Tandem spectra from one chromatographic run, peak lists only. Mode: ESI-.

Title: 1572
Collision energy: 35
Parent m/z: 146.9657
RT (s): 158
	61.988 ... 100
	102.931 ... 32
	100.925 ... 14
	102.937 ... 12
	89.024 ... 8
	126.900 ... 7
	97.857 ... 7

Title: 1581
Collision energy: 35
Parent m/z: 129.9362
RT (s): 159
	88.040 ... 100
	61.988 ... 57
	59.683 ... 11
	52.309 ... 10
	98.778 ... 9
	61.854 ... 9

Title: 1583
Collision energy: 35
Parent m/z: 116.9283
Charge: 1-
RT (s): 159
	99.925 ... 100
	116.928 ... 95

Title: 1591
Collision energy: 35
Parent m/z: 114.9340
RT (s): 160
	114.933 ... 100
	97.931 ... 92
	71.013 ... 61
	87.038 ... 6
	105.943 ... 5

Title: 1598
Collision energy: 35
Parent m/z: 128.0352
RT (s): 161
	128.034 ... 100
	71.997 ... 17
	111.039 ... 14
	59.016 ... 13

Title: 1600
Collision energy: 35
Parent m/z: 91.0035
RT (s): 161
	85.375 ... 100
	63.582 ... 94
	62.390 ... 93
	63.931 ... 90

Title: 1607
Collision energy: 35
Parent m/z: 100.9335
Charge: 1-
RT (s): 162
	58.494 ... 100
	53.625 ... 98
	51.112 ... 92
	80.449 ... 85
	67.532 ... 83
	69.133 ... 78

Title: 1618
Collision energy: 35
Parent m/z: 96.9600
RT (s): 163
	96.959 ... 100
	78.958 ... 46
	79.957 ... 35

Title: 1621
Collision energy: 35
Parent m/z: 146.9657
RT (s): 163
	61.988 ... 100
	102.931 ... 43
	100.933 ... 12
	102.948 ... 11
	135.819 ... 8
	118.965 ... 8
	120.916 ... 7

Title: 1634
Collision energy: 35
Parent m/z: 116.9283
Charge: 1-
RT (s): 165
	99.925 ... 100
	116.928 ... 97

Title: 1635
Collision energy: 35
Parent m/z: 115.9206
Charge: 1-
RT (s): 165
	99.925 ... 100
	115.920 ... 94

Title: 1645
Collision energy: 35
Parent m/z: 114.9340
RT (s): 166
	97.931 ... 100
	114.933 ... 85
	71.013 ... 49
	65.988 ... 5
	77.032 ... 5

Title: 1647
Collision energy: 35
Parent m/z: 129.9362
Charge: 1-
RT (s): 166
	61.988 ... 100
	88.040 ... 93
	97.930 ... 24
	89.074 ... 22
	50.970 ... 18

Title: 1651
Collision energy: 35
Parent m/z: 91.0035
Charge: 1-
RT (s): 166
	61.077 ... 100
	76.723 ... 98
	68.985 ... 89
	51.949 ... 84

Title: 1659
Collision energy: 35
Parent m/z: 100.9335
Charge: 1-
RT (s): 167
	90.119 ... 100
	70.648 ... 94
	84.835 ... 90
	88.049 ... 81

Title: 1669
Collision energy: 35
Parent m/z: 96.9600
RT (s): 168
	96.959 ... 100
	78.958 ... 43
	79.957 ... 35

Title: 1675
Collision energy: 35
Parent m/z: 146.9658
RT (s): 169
	61.988 ... 100
	102.931 ... 29
	102.937 ... 12
	89.024 ... 7

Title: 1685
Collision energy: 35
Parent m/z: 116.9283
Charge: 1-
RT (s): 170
	99.925 ... 100
	116.928 ... 95

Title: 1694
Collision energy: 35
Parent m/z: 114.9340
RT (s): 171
	114.933 ... 100
	97.931 ... 85
	71.013 ... 41
	57.913 ... 5

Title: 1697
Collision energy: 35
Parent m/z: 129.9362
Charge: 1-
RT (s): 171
	61.988 ... 100
	88.040 ... 78
	94.097 ... 18
	59.068 ... 15

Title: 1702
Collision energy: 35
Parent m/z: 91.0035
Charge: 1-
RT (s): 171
	72.992 ... 100
	74.722 ... 50
	50.572 ... 46
	75.958 ... 46
	65.657 ... 45

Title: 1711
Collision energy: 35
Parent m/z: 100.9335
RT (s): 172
	60.964 ... 100
	60.995 ... 80
	86.878 ... 76

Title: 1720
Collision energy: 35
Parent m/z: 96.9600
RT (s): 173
	96.959 ... 100
	78.958 ... 44
	79.957 ... 39

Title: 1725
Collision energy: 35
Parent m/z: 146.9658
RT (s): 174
	61.988 ... 100
	102.931 ... 37
	102.948 ... 10
	92.895 ... 7

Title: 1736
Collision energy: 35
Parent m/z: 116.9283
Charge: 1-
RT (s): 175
	99.925 ... 100
	116.928 ... 98

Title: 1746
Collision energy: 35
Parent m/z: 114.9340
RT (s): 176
	97.931 ... 100
	114.933 ... 82
	71.013 ... 28

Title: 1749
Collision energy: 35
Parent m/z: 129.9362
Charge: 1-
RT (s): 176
	61.988 ... 100
	88.040 ... 65
	85.940 ... 14

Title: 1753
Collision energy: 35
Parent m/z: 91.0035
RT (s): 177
	68.151 ... 100

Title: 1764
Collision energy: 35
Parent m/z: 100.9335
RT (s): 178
	74.907 ... 100
	59.940 ... 88

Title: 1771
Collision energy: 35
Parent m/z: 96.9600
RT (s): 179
	96.959 ... 100
	78.958 ... 42
	79.957 ... 36

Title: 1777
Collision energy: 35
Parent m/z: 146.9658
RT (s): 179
	61.988 ... 100
	102.931 ... 29
	89.024 ... 10
	102.937 ... 9
	102.948 ... 8
	101.004 ... 8

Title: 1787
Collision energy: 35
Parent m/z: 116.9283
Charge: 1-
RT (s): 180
	99.925 ... 100
	116.928 ... 92

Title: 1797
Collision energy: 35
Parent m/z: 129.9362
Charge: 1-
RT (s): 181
	61.988 ... 100
	88.040 ... 50
	127.113 ... 17
	53.946 ... 14

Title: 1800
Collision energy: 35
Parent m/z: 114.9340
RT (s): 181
	114.933 ... 100
	97.931 ... 100
	71.013 ... 18
	58.983 ... 7

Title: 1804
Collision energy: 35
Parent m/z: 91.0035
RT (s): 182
	78.770 ... 100
	57.994 ... 90
	61.644 ... 88
	68.994 ... 88
	58.647 ... 87
	53.100 ... 85
	69.438 ... 83
	74.127 ... 81

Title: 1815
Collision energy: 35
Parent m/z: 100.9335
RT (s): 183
	64.346 ... 100
	58.042 ... 99
	82.485 ... 97
	56.462 ... 92
	69.216 ... 86
	63.594 ... 85
	69.577 ... 82
	64.603 ... 81

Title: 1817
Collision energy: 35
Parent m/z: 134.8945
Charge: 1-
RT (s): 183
	134.894 ... 100
	92.025 ... 39
	99.925 ... 24
	89.024 ... 22
	75.008 ... 8

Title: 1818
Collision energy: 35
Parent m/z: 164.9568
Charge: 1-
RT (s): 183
	96.959 ... 100
	96.969 ... 26
	78.958 ... 25
	136.931 ... 5
	120.907 ... 4

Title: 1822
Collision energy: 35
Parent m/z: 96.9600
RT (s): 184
	96.959 ... 100
	78.958 ... 40
	79.957 ... 37

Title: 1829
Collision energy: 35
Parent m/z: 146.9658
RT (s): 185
	61.988 ... 100
	102.931 ... 33
	102.948 ... 12
	102.937 ... 12
	100.933 ... 9
	89.024 ... 8
	146.965 ... 8
	137.997 ... 7
	76.084 ... 7

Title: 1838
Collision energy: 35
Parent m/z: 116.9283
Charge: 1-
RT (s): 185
	99.925 ... 100
	116.928 ... 99

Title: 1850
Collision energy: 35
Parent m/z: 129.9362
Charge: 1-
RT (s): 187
	61.988 ... 100
	88.040 ... 44
	97.931 ... 14
	98.062 ... 12

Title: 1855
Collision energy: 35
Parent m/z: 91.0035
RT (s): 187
	67.049 ... 100
	79.992 ... 94
	71.024 ... 93
	72.992 ... 79

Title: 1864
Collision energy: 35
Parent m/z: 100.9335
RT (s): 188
	92.959 ... 100
	50.007 ... 81
	64.791 ... 80
	78.216 ... 79
	62.356 ... 73

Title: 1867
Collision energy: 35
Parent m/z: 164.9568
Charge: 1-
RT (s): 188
	96.959 ... 100
	96.969 ... 28
	78.958 ... 22
	120.907 ... 4
	136.931 ... 4

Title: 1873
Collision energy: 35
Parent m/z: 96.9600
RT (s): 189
	96.959 ... 100
	78.958 ... 38
	79.957 ... 38

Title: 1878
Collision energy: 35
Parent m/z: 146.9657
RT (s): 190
	61.988 ... 100
	102.931 ... 32
	100.933 ... 8
	102.948 ... 7
	100.925 ... 7
	59.022 ... 6
	96.926 ... 6

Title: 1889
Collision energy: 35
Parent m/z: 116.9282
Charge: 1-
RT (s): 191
	99.925 ... 100
	116.928 ... 95

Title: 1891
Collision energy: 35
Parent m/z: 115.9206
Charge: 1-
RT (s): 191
	99.925 ... 100
	115.920 ... 88

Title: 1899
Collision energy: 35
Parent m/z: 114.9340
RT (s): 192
	97.931 ... 100
	114.933 ... 100
	96.053 ... 7
	88.990 ... 5

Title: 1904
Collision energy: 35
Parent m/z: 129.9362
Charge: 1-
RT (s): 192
	61.988 ... 100
	88.040 ... 53
	111.094 ... 13
	61.030 ... 11

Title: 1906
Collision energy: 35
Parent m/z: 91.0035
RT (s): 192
	85.087 ... 100
	65.362 ... 97
	54.386 ... 93

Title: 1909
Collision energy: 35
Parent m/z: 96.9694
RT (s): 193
	78.958 ... 100
	79.957 ... 98

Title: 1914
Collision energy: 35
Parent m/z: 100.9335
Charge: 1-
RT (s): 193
	60.764 ... 100
	84.300 ... 90
	70.044 ... 78

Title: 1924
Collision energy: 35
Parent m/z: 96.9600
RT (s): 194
	96.959 ... 100
	78.958 ... 38
	79.957 ... 37

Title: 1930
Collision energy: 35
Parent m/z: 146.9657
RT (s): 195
	61.988 ... 100
	102.931 ... 26
	102.948 ... 8
	102.937 ... 7
	89.024 ... 6
	100.933 ... 6
	134.969 ... 6
	88.866 ... 6
	112.941 ... 5
	68.004 ... 5

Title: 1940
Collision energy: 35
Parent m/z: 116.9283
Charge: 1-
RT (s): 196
	99.925 ... 100
	116.928 ... 97

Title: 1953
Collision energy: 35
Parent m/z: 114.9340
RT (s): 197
	97.931 ... 100
	114.933 ... 91
	64.944 ... 7
	87.944 ... 6

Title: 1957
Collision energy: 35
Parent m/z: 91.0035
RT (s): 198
	69.413 ... 100
	52.546 ... 96
	73.096 ... 94
	71.855 ... 86
	59.177 ... 79

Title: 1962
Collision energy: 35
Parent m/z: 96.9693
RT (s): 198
	78.958 ... 100
	79.957 ... 99

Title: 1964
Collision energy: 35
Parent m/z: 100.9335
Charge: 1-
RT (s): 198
	75.876 ... 100
	81.753 ... 96
	53.910 ... 91
	94.821 ... 90
	75.356 ... 86
	71.790 ... 80
	81.149 ... 79

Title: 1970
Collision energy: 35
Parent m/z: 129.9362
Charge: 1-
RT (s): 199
	61.988 ... 100
	88.040 ... 38
	117.924 ... 15
	116.846 ... 14
	73.878 ... 13

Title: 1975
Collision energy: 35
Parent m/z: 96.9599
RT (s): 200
	96.959 ... 100
	78.958 ... 36
	79.957 ... 34

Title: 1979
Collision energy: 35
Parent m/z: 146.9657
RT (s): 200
	61.988 ... 100
	102.931 ... 27
	89.024 ... 9
	102.887 ... 6
	100.933 ... 6

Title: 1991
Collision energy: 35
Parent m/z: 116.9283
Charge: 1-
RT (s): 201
	99.925 ... 100
	116.928 ... 95

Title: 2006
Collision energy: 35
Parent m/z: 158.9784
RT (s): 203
	130.983 ... 100
	102.988 ... 85
	114.933 ... 35
	101.004 ... 18
	86.993 ... 18
	99.925 ... 17
	148.809 ... 13
	148.817 ... 11
	81.956 ... 7

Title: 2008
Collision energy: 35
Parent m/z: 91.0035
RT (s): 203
	79.023 ... 100
	74.701 ... 94
	52.228 ... 89
	77.167 ... 86
	78.032 ... 85
	51.195 ... 81

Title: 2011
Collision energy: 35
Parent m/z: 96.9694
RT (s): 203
	79.957 ... 100
	78.958 ... 89

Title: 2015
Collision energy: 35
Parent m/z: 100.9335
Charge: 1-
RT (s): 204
	97.552 ... 100
	59.295 ... 92
	79.414 ... 91
	58.833 ... 91
	90.755 ... 90
	77.375 ... 83
	58.783 ... 82

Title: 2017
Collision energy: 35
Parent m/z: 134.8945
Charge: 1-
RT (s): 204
	134.894 ... 100
	92.025 ... 47
	99.925 ... 22
	89.024 ... 8
	78.958 ... 5

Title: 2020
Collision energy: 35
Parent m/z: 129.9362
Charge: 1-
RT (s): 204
	61.988 ... 100
	88.040 ... 64
	64.989 ... 12
	105.126 ... 12

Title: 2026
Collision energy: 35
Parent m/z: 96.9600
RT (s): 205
	96.959 ... 100
	78.958 ... 36
	79.957 ... 35

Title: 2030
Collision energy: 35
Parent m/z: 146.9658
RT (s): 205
	61.988 ... 100
	102.931 ... 35
	102.948 ... 9
	102.937 ... 9
	100.933 ... 9
	102.928 ... 8
	100.925 ... 8
	70.021 ... 8
	89.062 ... 6

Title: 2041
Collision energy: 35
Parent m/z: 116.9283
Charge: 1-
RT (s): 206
	99.925 ... 100
	116.928 ... 89

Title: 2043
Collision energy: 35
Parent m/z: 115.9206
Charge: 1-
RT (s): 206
	99.925 ... 100
	115.920 ... 87

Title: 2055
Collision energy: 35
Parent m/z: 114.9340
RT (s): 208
	97.931 ... 100
	114.933 ... 93
	52.959 ... 7

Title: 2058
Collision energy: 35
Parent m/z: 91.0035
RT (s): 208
	63.057 ... 100
	72.993 ... 99
	71.978 ... 90

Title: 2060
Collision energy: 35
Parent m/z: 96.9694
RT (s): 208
	79.957 ... 100
	78.959 ... 96

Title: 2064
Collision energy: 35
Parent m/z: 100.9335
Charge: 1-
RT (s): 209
	54.022 ... 100
	50.525 ... 89
	52.591 ... 86

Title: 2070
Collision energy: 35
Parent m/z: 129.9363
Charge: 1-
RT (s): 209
	61.988 ... 100
	88.040 ... 67
	108.950 ... 15
	84.064 ... 14
	94.929 ... 14
	53.073 ... 13

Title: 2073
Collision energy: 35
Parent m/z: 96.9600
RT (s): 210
	96.959 ... 100
	79.957 ... 37
	78.958 ... 36

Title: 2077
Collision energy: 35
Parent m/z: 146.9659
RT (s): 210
	61.988 ... 100
	102.931 ... 28
	89.024 ... 9
	100.925 ... 8
	95.051 ... 7
	59.925 ... 6

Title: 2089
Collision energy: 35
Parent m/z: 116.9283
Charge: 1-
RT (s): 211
	99.925 ... 100
	116.928 ... 94

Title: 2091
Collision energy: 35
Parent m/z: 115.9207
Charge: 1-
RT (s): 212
	99.925 ... 100
	115.920 ... 86
	98.024 ... 4

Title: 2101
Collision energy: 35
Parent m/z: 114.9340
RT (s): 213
	97.931 ... 100
	114.933 ... 91
	94.570 ... 9
	75.833 ... 8
	72.578 ... 8
	78.186 ... 7
	52.388 ... 6
	56.809 ... 6

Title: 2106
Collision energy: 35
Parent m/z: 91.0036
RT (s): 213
	55.008 ... 100
	67.320 ... 92
	82.607 ... 89
	66.567 ... 88
	51.457 ... 86
	74.195 ... 75

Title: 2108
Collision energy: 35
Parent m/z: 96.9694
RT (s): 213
	78.958 ... 100
	79.957 ... 95

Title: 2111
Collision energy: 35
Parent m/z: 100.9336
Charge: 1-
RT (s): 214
	87.172 ... 100
	94.627 ... 81
	71.099 ... 78
	50.753 ... 72
	84.548 ... 72
	57.862 ... 69

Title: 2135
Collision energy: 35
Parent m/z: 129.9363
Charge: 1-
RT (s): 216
	61.988 ... 100
	88.040 ... 51
	121.899 ... 14
	76.051 ... 13

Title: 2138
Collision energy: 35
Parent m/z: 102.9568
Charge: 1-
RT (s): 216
	82.560 ... 100
	52.949 ... 94
	79.597 ... 88
	89.620 ... 85
	55.529 ... 84

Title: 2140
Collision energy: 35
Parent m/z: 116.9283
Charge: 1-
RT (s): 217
	116.928 ... 100
	99.925 ... 99

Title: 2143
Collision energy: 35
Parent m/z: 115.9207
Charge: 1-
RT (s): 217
	99.925 ... 100
	115.920 ... 87

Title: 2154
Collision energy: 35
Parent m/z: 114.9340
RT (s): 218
	97.931 ... 100
	114.933 ... 93
	79.306 ... 7
	74.354 ... 7
	105.741 ... 7
	99.029 ... 7
	66.289 ... 7
	104.246 ... 7
	55.147 ... 6

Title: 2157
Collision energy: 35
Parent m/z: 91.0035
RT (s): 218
	60.857 ... 100
	55.569 ... 98

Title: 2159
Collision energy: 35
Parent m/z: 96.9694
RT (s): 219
	79.957 ... 100
	78.958 ... 100

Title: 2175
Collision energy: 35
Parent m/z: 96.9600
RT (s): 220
	96.960 ... 100
	78.959 ... 39
	79.957 ... 37

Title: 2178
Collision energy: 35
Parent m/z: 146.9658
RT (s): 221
	61.988 ... 100
	102.931 ... 43
	89.024 ... 15
	102.937 ... 14
	106.059 ... 8
	100.925 ... 7
	77.014 ... 6

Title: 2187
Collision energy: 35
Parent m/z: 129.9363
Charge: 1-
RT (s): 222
	61.988 ... 100
	88.040 ... 49
	77.003 ... 14

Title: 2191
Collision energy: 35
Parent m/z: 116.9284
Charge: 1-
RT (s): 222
	116.928 ... 100
	99.925 ... 100

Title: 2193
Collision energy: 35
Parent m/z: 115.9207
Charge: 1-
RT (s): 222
	99.925 ... 100
	115.920 ... 88
	98.024 ... 4

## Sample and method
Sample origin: Homo sapiens
Acquired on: Thermo Fusion Tribrid Orbitrap
Treatment: before FMT-AID
Material: colon biopsy
Clinical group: ulcerative colitis
Sample: chromatography: Reversed phase; ACQUITY UPLC CSH C18 (100 x 1 mm, 1.7 um); sample source: Biopsy; factor: Pre-FMT
Title: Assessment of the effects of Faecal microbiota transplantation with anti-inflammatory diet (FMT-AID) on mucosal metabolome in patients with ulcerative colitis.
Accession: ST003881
